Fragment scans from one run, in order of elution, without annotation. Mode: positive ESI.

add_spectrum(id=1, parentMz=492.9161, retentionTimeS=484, masses=[115.111, 117.093, 173.154, 185.134, 214.154, 231.196, 233.173, 241.200, 243.176, 269.716, 272.197, 272.696, 289.237, 298.740, 299.241, 301.218, 301.722, 327.759, 330.238, 369.258, 481.870, 482.374, 482.876, 484.350, 484.851, 485.352, 490.382, 490.885, 491.388], heights=[37, 12, 61, 15, 27, 26, 15, 8, 35, 10, 37, 8, 10, 13, 14, 12, 9, 11, 12, 9, 80, 60, 29, 100, 63, 27, 19, 15, 12])

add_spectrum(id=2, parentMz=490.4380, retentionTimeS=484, masses=[115.111, 117.091, 173.154, 174.157, 175.133, 214.155, 231.194, 233.175, 241.199, 243.175, 251.184, 269.720, 270.222, 272.196, 289.236, 291.214, 298.744, 299.242, 301.216, 301.716, 327.761, 347.280, 387.273, 429.283, 481.872, 482.372, 482.874, 483.370, 484.349, 484.850, 485.351], heights=[26, 13, 47, 6, 5, 18, 21, 9, 6, 19, 4, 14, 7, 19, 8, 5, 8, 5, 10, 5, 5, 9, 5, 5, 100, 69, 16, 5, 56, 29, 12])

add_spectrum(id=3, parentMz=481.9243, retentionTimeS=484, masses=[115.112, 117.091, 173.153, 174.154, 175.134, 185.131, 214.154, 231.196, 232.194, 233.173, 241.201, 243.176, 249.204, 269.720, 270.222, 272.196, 289.236, 291.214, 298.740, 299.242, 301.219, 327.762, 330.238, 347.280, 349.254, 356.781, 405.321, 406.322, 407.296, 473.353], heights=[35, 28, 100, 12, 15, 14, 26, 38, 7, 25, 9, 18, 5, 27, 9, 16, 17, 12, 16, 12, 11, 7, 5, 13, 6, 7, 14, 7, 7, 6])

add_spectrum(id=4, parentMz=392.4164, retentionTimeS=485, masses=[91.053, 105.068, 107.072, 111.118, 133.085, 134.091, 139.004, 139.150, 141.165, 147.115, 150.028, 151.096, 153.159, 155.179, 169.196, 195.121, 215.174, 221.158, 225.256, 226.260, 258.963, 269.282, 270.279, 295.257, 307.213, 309.815, 313.307, 314.329, 355.309, 375.345, 375.810, 376.346, 377.357], heights=[4, 3, 4, 3, 18, 3, 4, 3, 4, 4, 3, 100, 3, 4, 4, 3, 4, 3, 7, 2, 3, 5, 3, 4, 3, 4, 8, 2, 3, 78, 2, 30, 2])

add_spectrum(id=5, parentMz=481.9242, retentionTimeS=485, masses=[115.074, 115.111, 117.091, 173.154, 174.156, 175.132, 185.133, 212.179, 214.155, 231.195, 233.175, 241.200, 243.176, 251.186, 269.718, 270.220, 272.196, 289.236, 290.239, 291.215, 298.738, 299.241, 301.217, 308.246, 311.223, 327.762, 330.240, 347.280, 349.262, 405.319, 406.325, 463.362], heights=[5, 39, 29, 100, 11, 17, 7, 7, 35, 45, 37, 8, 23, 5, 33, 10, 15, 21, 6, 18, 18, 6, 12, 5, 7, 10, 5, 14, 5, 12, 5, 7])

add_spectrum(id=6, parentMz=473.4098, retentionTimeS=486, masses=[115.075, 115.112, 116.115, 117.091, 118.094, 159.140, 173.153, 174.155, 175.132, 176.137, 177.140, 193.144, 203.164, 204.153, 204.185, 217.182, 231.194, 232.189, 233.174, 234.177, 251.183, 271.186, 291.216, 292.220, 309.226, 310.232, 347.280, 349.257, 350.265, 367.270, 368.269, 407.299, 425.312, 426.317, 465.338, 466.350], heights=[7, 58, 5, 59, 6, 4, 81, 9, 76, 6, 4, 3, 18, 3, 2, 3, 17, 2, 100, 15, 3, 4, 37, 13, 12, 3, 3, 14, 6, 10, 3, 20, 6, 6, 11, 3])

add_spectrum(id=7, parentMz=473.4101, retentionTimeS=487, masses=[101.095, 115.074, 115.111, 116.113, 117.090, 118.094, 159.142, 166.129, 173.116, 173.154, 174.154, 175.132, 176.136, 203.163, 231.158, 231.195, 232.187, 233.175, 234.178, 235.185, 251.184, 262.194, 289.237, 291.217, 292.219, 309.228, 349.258, 350.260, 351.251, 367.266, 368.273, 407.298, 408.299, 425.307, 465.342, 466.342], heights=[3, 13, 50, 3, 66, 4, 5, 5, 3, 100, 8, 80, 8, 8, 8, 14, 4, 99, 10, 4, 4, 4, 4, 37, 7, 4, 21, 9, 3, 6, 5, 18, 5, 7, 10, 4])

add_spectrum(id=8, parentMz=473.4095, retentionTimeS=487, masses=[115.075, 115.112, 116.114, 117.091, 118.093, 137.105, 157.121, 159.137, 166.126, 173.117, 173.154, 174.155, 175.133, 176.135, 177.141, 203.165, 204.151, 215.161, 231.158, 231.195, 232.189, 233.175, 234.176, 251.185, 289.238, 291.216, 292.218, 309.226, 310.233, 349.256, 350.264, 367.266, 407.300, 425.309, 465.343, 466.346], heights=[8, 52, 4, 79, 7, 4, 5, 3, 6, 6, 90, 14, 100, 13, 3, 10, 5, 3, 5, 13, 5, 80, 11, 5, 6, 37, 6, 3, 3, 23, 5, 5, 13, 5, 8, 3])

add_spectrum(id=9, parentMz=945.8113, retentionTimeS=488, masses=[101.095, 115.075, 115.112, 117.091, 159.136, 173.154, 174.156, 175.131, 175.161, 217.184, 231.195, 232.198, 233.174, 249.207, 289.237, 290.239, 291.215, 309.225, 347.279, 348.280, 349.259, 405.322, 406.324, 407.302, 463.364, 465.341, 521.407, 541.391, 581.425], heights=[3, 2, 27, 9, 5, 100, 13, 10, 3, 2, 70, 14, 11, 6, 26, 6, 7, 3, 9, 5, 3, 6, 2, 2, 4, 3, 3, 2, 3])

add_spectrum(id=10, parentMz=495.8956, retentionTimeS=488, masses=[115.112, 117.091, 173.154, 174.156, 175.132, 185.132, 214.155, 215.160, 231.195, 233.175, 243.175, 244.177, 272.196, 272.699, 289.234, 301.217, 301.720, 330.741, 371.246, 389.246, 429.283, 484.350, 484.850, 485.351, 485.853, 487.332, 492.862, 493.364, 493.863], heights=[30, 9, 52, 10, 7, 18, 59, 6, 19, 15, 42, 8, 19, 10, 7, 21, 13, 8, 8, 6, 12, 75, 65, 35, 19, 10, 87, 100, 52])

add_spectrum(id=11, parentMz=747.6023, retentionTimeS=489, masses=[115.112, 116.114, 117.091, 157.124, 173.152, 174.154, 185.130, 212.179, 214.155, 231.195, 232.194, 233.175, 234.178, 243.177, 261.198, 269.720, 270.220, 272.195, 289.237, 290.242, 291.216, 298.741, 299.244, 311.290, 312.295, 327.762, 347.284, 356.780, 367.268, 405.315, 407.294, 443.845, 463.364, 743.059, 743.563, 744.574], heights=[43, 16, 11, 8, 100, 15, 14, 11, 30, 58, 9, 27, 13, 15, 9, 33, 13, 19, 16, 9, 10, 17, 8, 10, 13, 12, 12, 9, 10, 15, 8, 12, 11, 27, 25, 15])

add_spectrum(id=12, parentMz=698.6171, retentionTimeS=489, masses=[96.090, 105.070, 110.852, 133.084, 176.894, 177.117, 184.073, 227.123, 244.163, 258.174, 309.194, 311.294, 312.048, 312.297, 313.297, 331.231, 379.246, 401.224, 443.387, 444.382, 569.344, 681.515, 682.520, 683.529], heights=[2, 2, 2, 4, 2, 2, 3, 2, 2, 2, 2, 100, 2, 18, 8, 2, 2, 3, 3, 2, 3, 18, 7, 3])

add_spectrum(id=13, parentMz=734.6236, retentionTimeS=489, masses=[115.111, 117.092, 133.082, 173.153, 174.156, 175.133, 231.159, 231.196, 232.195, 233.174, 261.204, 287.223, 289.231, 290.236, 291.214, 291.257, 292.229, 313.162, 320.237, 337.104, 347.263, 365.135, 406.812, 426.329, 465.345, 466.348, 473.361, 523.388, 531.855, 581.414, 639.487, 648.476, 649.003, 730.476, 731.525, 731.567], heights=[33, 17, 10, 100, 13, 32, 24, 67, 19, 54, 20, 10, 29, 10, 24, 13, 18, 11, 12, 22, 10, 11, 10, 10, 23, 21, 10, 13, 10, 14, 10, 10, 11, 10, 14, 14])

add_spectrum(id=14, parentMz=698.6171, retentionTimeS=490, masses=[117.091, 133.087, 163.074, 311.295, 312.297, 313.300, 355.317, 443.379, 681.516, 682.520, 683.519], heights=[3, 3, 2, 100, 15, 4, 2, 2, 22, 9, 2])

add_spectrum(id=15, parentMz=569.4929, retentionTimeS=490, masses=[117.090, 157.120, 177.116, 206.136, 235.157, 247.204, 264.182, 319.745, 332.232, 406.331, 463.353, 472.889, 487.326, 527.289, 548.397, 548.811, 550.121, 558.692, 560.924, 561.419, 561.920, 563.400, 563.449, 563.902, 564.384, 564.426, 566.733], heights=[16, 17, 19, 17, 34, 16, 16, 29, 16, 16, 16, 16, 18, 20, 18, 16, 17, 22, 100, 70, 44, 28, 18, 26, 16, 16, 21])

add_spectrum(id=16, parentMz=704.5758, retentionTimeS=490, masses=[105.029, 110.043, 127.105, 163.075, 184.071, 184.889, 311.293, 312.301, 314.300, 340.300, 343.151, 365.136, 366.141, 367.140, 383.365, 400.354, 415.224, 419.017, 419.226, 420.229, 425.070, 435.280, 446.245, 451.265, 527.563, 534.422, 585.433, 640.532, 659.545, 684.552, 695.504, 700.499, 701.543, 702.409, 702.837, 704.573], heights=[5, 5, 6, 8, 10, 5, 10, 13, 5, 5, 4, 100, 8, 4, 5, 5, 7, 5, 7, 4, 5, 6, 5, 5, 5, 5, 6, 5, 5, 5, 5, 6, 7, 5, 9, 6])

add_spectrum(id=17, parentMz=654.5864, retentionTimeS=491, masses=[311.294, 312.298, 337.105, 338.108, 443.369, 637.490, 638.493, 639.493], heights=[100, 24, 7, 6, 2, 21, 11, 4])

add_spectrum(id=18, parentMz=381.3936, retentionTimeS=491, masses=[95.088, 105.070, 109.103, 115.056, 117.070, 131.083, 133.102, 135.113, 142.078, 145.101, 146.103, 153.087, 157.098, 159.114, 172.122, 187.145, 199.149, 200.191, 203.183, 213.166, 217.197, 219.209, 226.168, 229.195, 232.221, 233.234, 241.201, 253.182, 255.206, 273.133, 273.264, 287.223, 287.265, 301.294, 325.286, 369.146], heights=[21, 54, 32, 27, 20, 15, 45, 22, 14, 21, 24, 16, 37, 100, 16, 30, 33, 17, 15, 21, 21, 17, 18, 19, 18, 19, 16, 17, 21, 21, 41, 19, 21, 17, 17, 18])

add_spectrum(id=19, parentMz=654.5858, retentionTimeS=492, masses=[91.058, 95.087, 133.086, 158.107, 177.113, 221.139, 247.245, 255.214, 282.154, 311.294, 311.387, 312.299, 313.303, 335.262, 337.104, 338.107, 339.102, 356.325, 443.373, 463.057, 515.403, 579.398, 605.412, 632.471, 637.488, 638.495, 639.495, 651.451, 652.437], heights=[2, 2, 3, 2, 5, 3, 2, 2, 2, 100, 2, 19, 4, 2, 44, 11, 4, 2, 3, 2, 2, 2, 2, 2, 28, 10, 4, 4, 2])

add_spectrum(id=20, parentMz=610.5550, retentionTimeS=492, masses=[125.098, 268.159, 311.294, 312.299, 313.301, 327.199, 335.760, 443.373, 444.374, 593.460, 594.464, 595.461], heights=[2, 2, 100, 30, 4, 2, 3, 4, 2, 23, 25, 6])

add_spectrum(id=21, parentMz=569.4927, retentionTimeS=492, masses=[97.063, 99.078, 157.124, 163.113, 206.138, 217.167, 251.168, 290.724, 296.249, 311.174, 311.297, 312.291, 337.102, 406.788, 540.991, 551.392, 552.486, 560.924, 561.420, 561.924, 562.421, 563.284, 563.391, 563.896, 564.355, 564.398], heights=[16, 16, 42, 15, 31, 15, 17, 20, 16, 19, 46, 18, 18, 19, 16, 22, 17, 100, 73, 24, 17, 18, 53, 44, 17, 29])

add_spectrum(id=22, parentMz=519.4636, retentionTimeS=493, masses=[115.113, 117.092, 173.154, 174.155, 175.132, 178.989, 201.044, 214.160, 231.195, 232.199, 233.178, 241.214, 243.174, 269.720, 270.221, 272.197, 278.718, 290.228, 298.741, 327.766, 330.237, 359.274, 387.267, 424.341, 463.366, 485.375, 503.347, 510.890, 511.395, 511.895, 513.373, 513.866, 517.379], heights=[9, 13, 21, 7, 8, 6, 6, 8, 12, 12, 7, 6, 10, 13, 9, 10, 6, 9, 14, 14, 6, 6, 7, 6, 11, 8, 6, 100, 41, 12, 19, 16, 9])

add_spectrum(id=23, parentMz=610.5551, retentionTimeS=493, masses=[133.087, 177.112, 309.189, 311.294, 312.299, 593.463, 594.465, 595.468], heights=[6, 3, 3, 100, 19, 31, 9, 3])

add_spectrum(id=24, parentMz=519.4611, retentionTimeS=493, masses=[99.080, 115.110, 117.089, 159.136, 173.153, 174.150, 185.135, 214.156, 231.196, 233.178, 243.179, 269.719, 270.228, 290.226, 291.217, 298.740, 327.760, 330.237, 347.285, 365.788, 452.848, 463.367, 505.406, 510.892, 511.390, 511.895, 513.369, 513.871, 514.364], heights=[12, 30, 10, 12, 34, 12, 8, 12, 14, 13, 8, 13, 11, 8, 9, 13, 12, 12, 14, 9, 13, 9, 8, 100, 56, 18, 43, 25, 20])

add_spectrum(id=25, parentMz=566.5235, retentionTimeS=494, masses=[93.072, 133.082, 166.131, 177.113, 311.294, 312.298, 313.303, 443.373, 488.403, 549.436, 550.438], heights=[2, 3, 2, 2, 100, 18, 6, 2, 2, 30, 9])

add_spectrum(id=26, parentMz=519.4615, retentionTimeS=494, masses=[115.112, 116.113, 117.090, 173.153, 175.132, 214.153, 231.196, 233.174, 241.201, 243.175, 269.720, 272.196, 289.238, 298.740, 299.241, 311.293, 312.298, 327.759, 405.320, 452.845, 463.354, 505.409, 510.891, 511.394, 511.895, 512.392, 513.370, 513.866, 514.370], heights=[14, 5, 11, 42, 10, 5, 20, 15, 5, 8, 16, 11, 6, 20, 5, 50, 7, 10, 6, 5, 5, 12, 100, 61, 24, 6, 32, 26, 7])

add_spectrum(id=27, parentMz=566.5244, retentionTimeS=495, masses=[133.087, 157.123, 231.165, 270.109, 273.209, 290.721, 311.292, 312.298, 313.303, 346.212, 549.436, 550.436, 551.445], heights=[3, 4, 2, 2, 3, 2, 100, 14, 3, 2, 22, 9, 3])

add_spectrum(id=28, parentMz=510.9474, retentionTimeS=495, masses=[115.110, 117.088, 159.136, 160.142, 173.153, 174.155, 175.134, 185.133, 193.143, 214.157, 231.195, 233.173, 243.179, 251.185, 269.721, 270.220, 272.197, 289.236, 291.218, 298.739, 299.245, 327.763, 347.276, 356.780, 359.256, 365.297, 369.265, 385.801, 405.322, 406.325, 407.303, 423.824, 429.276, 464.359, 509.385], heights=[21, 20, 16, 9, 100, 10, 19, 28, 11, 27, 47, 48, 21, 9, 23, 21, 32, 34, 11, 16, 17, 10, 18, 19, 16, 9, 13, 10, 24, 10, 10, 14, 14, 10, 14])

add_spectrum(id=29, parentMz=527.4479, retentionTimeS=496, masses=[115.115, 133.087, 149.094, 173.154, 206.999, 247.136, 251.149, 262.131, 280.174, 283.177, 341.296, 366.146, 405.322, 406.259, 491.377, 522.852, 523.944, 524.360, 524.863, 525.363, 525.510, 525.864], heights=[2, 2, 2, 6, 2, 2, 4, 3, 2, 2, 2, 2, 3, 3, 5, 2, 2, 100, 83, 43, 2, 10])

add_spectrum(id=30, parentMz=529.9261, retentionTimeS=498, masses=[115.110, 117.088, 173.155, 231.192, 232.200, 233.173, 251.163, 291.222, 325.171, 326.190, 338.232, 341.309, 365.147, 396.770, 445.262, 460.354, 464.372, 495.412, 513.367, 521.358, 521.861, 522.358, 522.861, 523.366], heights=[26, 19, 25, 38, 19, 29, 30, 19, 17, 17, 17, 25, 21, 20, 18, 17, 18, 21, 17, 100, 47, 38, 32, 18])

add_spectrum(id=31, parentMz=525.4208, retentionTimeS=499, masses=[115.112, 117.090, 173.153, 174.158, 214.155, 231.195, 233.174, 243.175, 244.177, 272.195, 272.700, 301.216, 301.717, 330.240, 330.739, 371.239, 429.285, 513.372, 513.873, 514.373, 514.873, 515.368, 521.884, 522.385, 522.888, 523.388, 523.887], heights=[11, 3, 25, 6, 12, 8, 4, 14, 5, 10, 10, 8, 9, 3, 4, 6, 3, 14, 57, 26, 8, 4, 27, 100, 61, 18, 7])

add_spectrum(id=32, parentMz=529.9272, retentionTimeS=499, masses=[125.099, 173.152, 175.069, 232.195, 233.170, 245.135, 249.039, 249.065, 251.063, 251.158, 280.186, 289.240, 305.087, 309.201, 340.220, 341.308, 345.262, 347.276, 349.145, 365.136, 367.155, 425.808, 484.342, 509.395, 511.395, 521.356, 521.861, 522.349, 522.862, 524.915, 526.862], heights=[16, 22, 18, 25, 27, 20, 18, 22, 20, 29, 29, 20, 22, 16, 16, 22, 16, 22, 17, 20, 16, 20, 17, 23, 20, 100, 80, 29, 18, 24, 31])

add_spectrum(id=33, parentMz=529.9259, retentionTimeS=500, masses=[123.116, 126.105, 148.118, 149.063, 173.157, 175.024, 222.147, 227.127, 231.193, 231.219, 245.140, 247.047, 248.046, 251.158, 269.714, 280.200, 284.305, 289.229, 307.108, 313.273, 354.702, 493.339, 510.877, 511.390, 518.894, 521.360, 521.862, 522.355, 524.907], heights=[20, 22, 20, 22, 43, 22, 20, 31, 20, 22, 20, 43, 20, 27, 24, 22, 22, 29, 30, 28, 23, 22, 20, 53, 23, 100, 46, 45, 34])

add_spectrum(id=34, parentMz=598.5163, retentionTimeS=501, masses=[97.061, 99.079, 109.098, 157.122, 215.166, 233.181, 251.165, 264.172, 264.702, 284.128, 290.717, 291.226, 295.182, 307.189, 309.209, 313.201, 321.931, 340.351, 365.139, 380.272, 387.290, 398.393, 413.346, 465.336, 473.252, 487.330, 501.307, 522.879, 589.942, 590.436, 590.929, 591.441, 592.909, 595.415, 596.502, 596.919], heights=[23, 24, 24, 47, 25, 43, 34, 23, 24, 26, 31, 22, 25, 24, 22, 21, 28, 22, 34, 23, 24, 36, 23, 25, 24, 24, 22, 28, 100, 69, 36, 33, 39, 23, 32, 36])

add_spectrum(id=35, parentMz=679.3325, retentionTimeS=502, masses=[123.116, 129.986, 152.076, 167.140, 187.147, 205.044, 209.119, 241.196, 261.177, 263.278, 270.174, 271.215, 282.024, 282.287, 334.268, 336.402, 337.103, 338.105, 339.117, 365.136, 366.138, 367.142, 369.221, 398.375, 525.041, 546.117, 642.475, 645.447, 676.595, 677.489], heights=[3, 4, 3, 3, 4, 3, 3, 4, 4, 3, 3, 4, 4, 3, 3, 4, 37, 9, 3, 100, 24, 7, 4, 3, 5, 4, 3, 4, 3, 2])

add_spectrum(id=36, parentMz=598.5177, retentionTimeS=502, masses=[115.076, 131.081, 157.121, 158.122, 173.122, 234.175, 261.709, 262.208, 263.246, 264.179, 290.724, 291.217, 327.167, 331.245, 348.769, 349.762, 407.301, 414.818, 524.862, 536.086, 540.441, 584.463, 589.940, 590.444, 590.945, 591.448, 592.411, 592.916, 596.417, 596.509], heights=[25, 14, 100, 14, 14, 24, 21, 13, 14, 17, 15, 24, 15, 13, 13, 14, 13, 14, 14, 13, 13, 13, 93, 79, 50, 24, 33, 22, 15, 14])

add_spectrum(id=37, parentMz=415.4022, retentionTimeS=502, masses=[109.100, 110.102, 125.058, 131.085, 145.065, 153.087, 168.087, 186.137, 193.198, 212.169, 271.205, 343.160, 348.179, 355.315, 379.243, 381.351, 396.421, 397.350, 397.430, 401.178, 413.286, 413.366], heights=[72, 69, 69, 62, 83, 76, 79, 79, 79, 72, 72, 100, 69, 48, 65, 65, 52, 45, 62, 65, 65, 62])

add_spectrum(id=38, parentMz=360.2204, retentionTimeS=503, masses=[105.033, 106.036, 106.073, 114.967, 148.861, 163.075, 164.079, 184.076, 185.129, 203.153, 233.152, 240.202, 261.111, 299.161, 307.182], heights=[33, 7, 3, 3, 3, 100, 14, 3, 4, 4, 3, 3, 3, 3, 3])

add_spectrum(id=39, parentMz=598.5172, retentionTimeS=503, masses=[99.082, 117.092, 157.123, 173.112, 174.118, 215.163, 233.173, 251.191, 261.111, 262.205, 291.223, 293.204, 320.246, 406.816, 429.282, 439.351, 524.845, 527.344, 589.941, 590.442, 590.947, 592.422, 592.917, 593.435], heights=[8, 14, 24, 8, 8, 25, 29, 8, 10, 13, 8, 14, 10, 8, 9, 11, 8, 19, 100, 43, 19, 25, 11, 17])

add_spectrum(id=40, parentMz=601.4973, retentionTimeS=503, masses=[115.072, 117.089, 141.129, 153.083, 157.122, 173.151, 175.134, 215.165, 227.195, 235.157, 291.117, 291.221, 298.722, 300.741, 301.231, 320.758, 322.727, 337.102, 348.766, 349.268, 351.761, 360.745, 365.139, 371.233, 589.946, 590.441, 590.943, 592.411, 592.926, 593.437, 598.110, 598.456, 598.954, 599.455, 599.779, 599.948], heights=[6, 7, 7, 7, 21, 6, 16, 10, 7, 6, 6, 8, 7, 6, 8, 6, 11, 9, 6, 6, 6, 7, 27, 7, 20, 25, 9, 25, 20, 10, 10, 46, 100, 53, 6, 10])

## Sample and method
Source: Homo sapiens
Acquired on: maXis
Preparation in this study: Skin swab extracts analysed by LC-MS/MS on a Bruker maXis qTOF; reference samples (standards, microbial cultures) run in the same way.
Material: skin swab
Project: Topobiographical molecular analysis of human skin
